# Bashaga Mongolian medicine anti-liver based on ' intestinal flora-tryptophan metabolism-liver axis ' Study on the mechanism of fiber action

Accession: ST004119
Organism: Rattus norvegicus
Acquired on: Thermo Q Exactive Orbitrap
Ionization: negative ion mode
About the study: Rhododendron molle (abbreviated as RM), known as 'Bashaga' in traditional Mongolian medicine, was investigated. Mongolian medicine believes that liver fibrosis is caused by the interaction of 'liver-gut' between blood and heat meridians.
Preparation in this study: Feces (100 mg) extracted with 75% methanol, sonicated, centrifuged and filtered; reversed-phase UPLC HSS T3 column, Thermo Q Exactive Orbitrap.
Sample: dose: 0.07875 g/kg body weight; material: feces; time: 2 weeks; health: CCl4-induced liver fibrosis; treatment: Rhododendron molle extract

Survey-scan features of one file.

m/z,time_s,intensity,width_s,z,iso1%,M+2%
327.2902,628,2.0e5,13,-,-,-
431.3165,628,1.9e5,19,-,-,-
400.2855,628,1.7e5,15,-,-,-
715.3901,628,1.6e5,13,-,-,-
116.9312,628,1.3e5,66,-,-,-
214.8588,628,1.1e5,49,-,-,-
316.7788,628,7.4e4,24,-,-,-
116.0241,628,7.0e4,11,-,-,-
714.4703,628,6.4e4,32,-,-,-
406.2574,628,5.4e4,13,-,-,-
102.9554,628,4.3e4,30,-,-,-
100.9244,628,2.7e4,34,-,-,-
217.8533,630,2.3e5,39,-,-,-
557.3916,630,1.3e5,9,-,-,-
115.9159,630,1.2e5,17,-,-,-
356.1603,630,1.0e5,41,-,-,-
338.7608,630,7.3e4,41,-,-,-
150.8885,630,7.1e4,13,-,-,-
254.9885,630,5.8e4,30,-,-,-
238.9314,630,5.2e4,24,-,-,-
295.9226,630,5.1e4,26,-,-,-
366.3011,632,2.6e5,15,-,-,-
425.1632,632,2.1e5,17,-,-,-
284.8410,632,2.1e5,41,-,-,-
184.9150,632,1.8e5,86,-,-,-
267.9278,632,1.6e5,54,-,-,-
447.3483,632,1.2e5,9,-,-,-
212.9103,632,8.7e4,28,-,-,-
304.9370,632,6.2e4,47,-,-,-
125.9276,632,6.0e4,15,-,-,-
359.8629,632,5.6e4,28,-,-,-
601.4792,632,5.6e4,30,-,-,-
543.3345,632,4.3e4,19,-,-,-
417.3008,634,5.1e5,9,-,-,-
419.3169,634,1.4e5,9,-,-,-
439.2488,634,1.0e5,24,-,-,-
397.1686,634,9.6e4,9,-,-,-
383.3167,634,5.3e4,9,-,-,-
401.9252,634,4.9e4,39,-,-,-
225.1492,634,4.0e4,15,-,-,-
355.1581,636,4.5e5,41,-,-,-
488.2109,636,3.1e5,6,-,-,-
475.2518,636,2.2e5,11,1,40,-
427.2154,636,1.8e5,6,-,-,-
433.3321,636,1.8e5,9,-,-,-
381.1738,636,1.8e5,34,-,-,-
456.2728,636,1.3e5,15,-,-,-
431.1920,636,1.3e5,15,-,-,-
553.3198,636,1.0e5,32,-,-,-
497.2574,636,9.5e4,17,-,-,-
631.4902,636,9.0e4,15,-,-,-
321.0433,636,7.9e4,21,-,-,-
440.2537,636,5.5e4,36,-,-,-
123.9008,636,4.9e4,36,-,-,-
369.1736,636,4.9e4,28,-,-,-
584.4890,636,4.2e4,15,-,-,-
377.1062,636,2.7e4,19,-,-,-
493.2935,638,3.7e5,54,1,34,-
429.2948,638,2.2e5,9,-,-,-
454.3172,638,2.0e5,9,-,-,-
453.3333,638,1.9e5,8,-,-,-
416.3381,638,1.0e5,13,-,-,-
443.3023,638,9.3e4,17,-,-,-
137.0232,640,2.0e5,71,-,-,-
474.3542,640,1.6e5,11,-,-,-
146.9205,640,1.4e5,11,-,-,-
351.1477,640,1.2e5,17,-,-,-
457.3640,640,1.1e5,8,-,-,-
438.1200,640,1.0e5,17,-,-,-
470.3231,640,9.1e4,24,-,-,-
202.9055,640,8.8e4,45,-,-,-
282.9406,640,3.0e4,28,-,-,-
454.2265,643,5.4e5,8,-,-,-
163.1107,643,4.2e5,6,-,-,-
355.3214,643,1.6e5,32,-,-,-
115.9150,643,1.6e5,43,-,-,-
422.2889,643,1.4e5,15,-,-,-
157.0108,643,1.1e5,51,-,-,-
253.1443,643,9.3e4,73,-,-,-
199.9108,643,3.6e4,11,-,-,-
118.9256,645,4.7e5,17,-,-,-
285.2433,645,4.3e5,11,-,-,-
526.2263,645,2.1e5,6,-,-,-
441.2679,645,5.4e4,11,-,-,-
489.2992,645,5.3e4,19,-,-,-
254.8516,645,5.0e4,8,-,-,-
352.2855,647,4.5e5,15,1,18,-
389.3062,647,1.1e5,8,-,-,-
637.4079,647,7.9e4,36,-,-,-
397.3319,647,7.0e4,11,-,-,-
129.0123,647,5.8e4,28,-,-,-
489.1378,647,5.5e4,9,-,-,-
213.0145,647,4.9e4,15,-,-,-
461.3635,649,2.6e5,15,1,25,-
365.2362,649,9.3e4,15,-,-,-
522.2970,649,5.9e4,24,-,-,-
348.2295,649,5.8e4,30,-,-,-
321.0070,649,2.8e4,32,-,-,-
118.9255,651,5.4e5,9,-,-,-
339.1478,651,5.2e5,9,1,18,-
